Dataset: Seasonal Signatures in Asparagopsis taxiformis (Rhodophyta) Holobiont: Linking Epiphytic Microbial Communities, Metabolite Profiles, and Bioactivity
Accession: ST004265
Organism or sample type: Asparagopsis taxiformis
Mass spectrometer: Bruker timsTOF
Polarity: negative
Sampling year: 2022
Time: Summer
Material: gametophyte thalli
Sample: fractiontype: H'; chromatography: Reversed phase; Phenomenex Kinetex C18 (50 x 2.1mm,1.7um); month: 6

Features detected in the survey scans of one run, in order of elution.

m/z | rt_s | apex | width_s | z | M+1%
609.3942 | 631 | 3.1e3 | 9 | - | -
611.3850 | 631 | 3.1e3 | 49 | - | -
648.3112 | 631 | 2.7e3 | 19 | - | -
502.4191 | 631 | 1.8e3 | 63 | - | -
689.2772 | 631 | 1.6e3 | 17 | - | -
352.2049 | 631 | 1.5e3 | 55 | - | -
262.8213 | 631 | 1.4e3 | 30 | - | -
688.9090 | 631 | 1.3e3 | 15 | - | -
687.9839 | 631 | 1.1e3 | 28 | - | -
662.3282 | 633 | 3.0e3 | 9 | - | -
1081.4977 | 633 | 2.8e3 | 13 | - | -
196.9101 | 633 | 2.5e3 | 60 | - | -
750.3048 | 633 | 2.5e3 | 13 | - | -
871.5765 | 633 | 2.0e3 | 9 | - | -
691.5196 | 633 | 1.5e3 | 25 | - | -
642.5114 | 635 | 3.2e3 | 17 | 1 | 51
571.2194 | 635 | 2.3e3 | 9 | - | -
901.4661 | 635 | 1.7e3 | 8 | - | -
669.6043 | 635 | 1.5e3 | 13 | - | -
689.1494 | 635 | 1.4e3 | 23 | - | -
689.2200 | 635 | 1.3e3 | 28 | - | -
688.0165 | 635 | 1.3e3 | 25 | - | -
717.6113 | 637 | 3.2e3 | 93 | - | -
688.4938 | 637 | 2.3e3 | 32 | - | -
695.4742 | 637 | 1.8e3 | 23 | - | -
839.5449 | 637 | 1.6e3 | 9 | - | -
736.5283 | 637 | 1.4e3 | 26 | - | -
779.5761 | 637 | 1.3e3 | 11 | - | -
805.5146 | 639 | 3.9e3 | 13 | 1 | 56
328.2852 | 639 | 3.8e3 | 11 | - | -
841.5092 | 639 | 3.7e3 | 13 | - | -
743.5311 | 639 | 3.1e3 | 13 | - | -
726.2606 | 639 | 2.7e3 | 11 | - | -
893.4453 | 639 | 2.6e3 | 8 | - | -
345.2835 | 639 | 2.4e3 | 21 | - | -
198.8980 | 639 | 1.7e3 | 23 | - | -
353.3432 | 639 | 1.6e3 | 43 | - | -
855.5279 | 641 | 4.0e3 | 9 | - | -
849.5368 | 641 | 3.7e3 | 7 | - | -
869.4731 | 641 | 3.6e3 | 19 | 1 | 65
716.5220 | 641 | 2.6e3 | 54 | - | -
141.0171 | 641 | 1.7e3 | 24 | - | -
435.8480 | 643 | 3.8e3 | 7 | - | -
536.3532 | 643 | 3.0e3 | 77 | - | -
455.4110 | 643 | 2.9e3 | 9 | - | -
695.4274 | 643 | 2.4e3 | 7 | - | -
746.3456 | 643 | 2.2e3 | 17 | - | -
645.5133 | 643 | 1.9e3 | 41 | - | -
686.5382 | 643 | 1.9e3 | 9 | - | -
732.3319 | 643 | 1.6e3 | 7 | - | -
595.1970 | 643 | 1.4e3 | 38 | - | -
485.2712 | 645 | 3.6e3 | 60 | - | -
537.3952 | 645 | 3.0e3 | 64 | - | -
419.1515 | 645 | 3.0e3 | 81 | - | -
585.3603 | 645 | 2.7e3 | 58 | - | -
236.9163 | 645 | 2.4e3 | 40 | - | -
515.2817 | 645 | 2.4e3 | 63 | - | -
467.2324 | 645 | 2.0e3 | 66 | - | -
433.2632 | 645 | 1.6e3 | 89 | - | -
534.3028 | 646 | 4.5e3 | 7 | - | -
718.8940 | 646 | 3.6e3 | 13 | - | -
132.9003 | 646 | 3.0e3 | 79 | - | -
357.3197 | 646 | 2.4e3 | 59 | - | -
720.2312 | 646 | 2.2e3 | 11 | - | -
718.4832 | 646 | 2.1e3 | 11 | - | -
487.2685 | 646 | 1.9e3 | 65 | - | -
697.4079 | 646 | 1.6e3 | 9 | - | -
705.1048 | 646 | 1.6e3 | 11 | - | -
491.3226 | 648 | 4.1e3 | 11 | - | -
719.6060 | 648 | 3.9e3 | 13 | - | -
718.7949 | 648 | 3.8e3 | 13 | - | -
963.4452 | 648 | 3.8e3 | 19 | 1 | 50
718.6970 | 648 | 3.8e3 | 11 | 3 | 96
1039.4641 | 648 | 3.7e3 | 15 | - | -
718.6134 | 648 | 3.7e3 | 19 | 2 | 105
718.7239 | 648 | 3.6e3 | 11 | - | -
719.7146 | 648 | 3.5e3 | 13 | - | -
718.9676 | 648 | 3.5e3 | 13 | - | -
719.9120 | 648 | 3.2e3 | 13 | - | -
718.6577 | 648 | 3.2e3 | 11 | 3 | 113
719.8881 | 648 | 3.1e3 | 15 | - | -
719.7760 | 648 | 3.0e3 | 9 | - | -
719.9279 | 648 | 2.8e3 | 11 | - | -
299.0449 | 648 | 2.7e3 | 96 | - | -
719.9579 | 648 | 2.6e3 | 13 | - | -
717.5723 | 648 | 2.6e3 | 61 | - | -
720.0820 | 648 | 2.5e3 | 9 | - | -
707.5785 | 648 | 2.5e3 | 40 | - | -
689.5159 | 648 | 2.5e3 | 15 | - | -
720.0638 | 648 | 2.4e3 | 13 | - | -
137.8918 | 648 | 2.3e3 | 74 | - | -
237.0987 | 648 | 2.3e3 | 111 | - | -
705.4739 | 648 | 2.0e3 | 13 | - | -
121.0295 | 648 | 1.9e3 | 57 | - | -
540.3281 | 648 | 1.8e3 | 56 | - | -
704.6987 | 648 | 1.8e3 | 13 | - | -
705.7050 | 648 | 1.7e3 | 11 | - | -
221.0672 | 650 | 4.4e3 | 78 | - | -
718.5737 | 650 | 4.2e3 | 21 | 2 | 84
569.3291 | 650 | 3.8e3 | 42 | 1 | 50
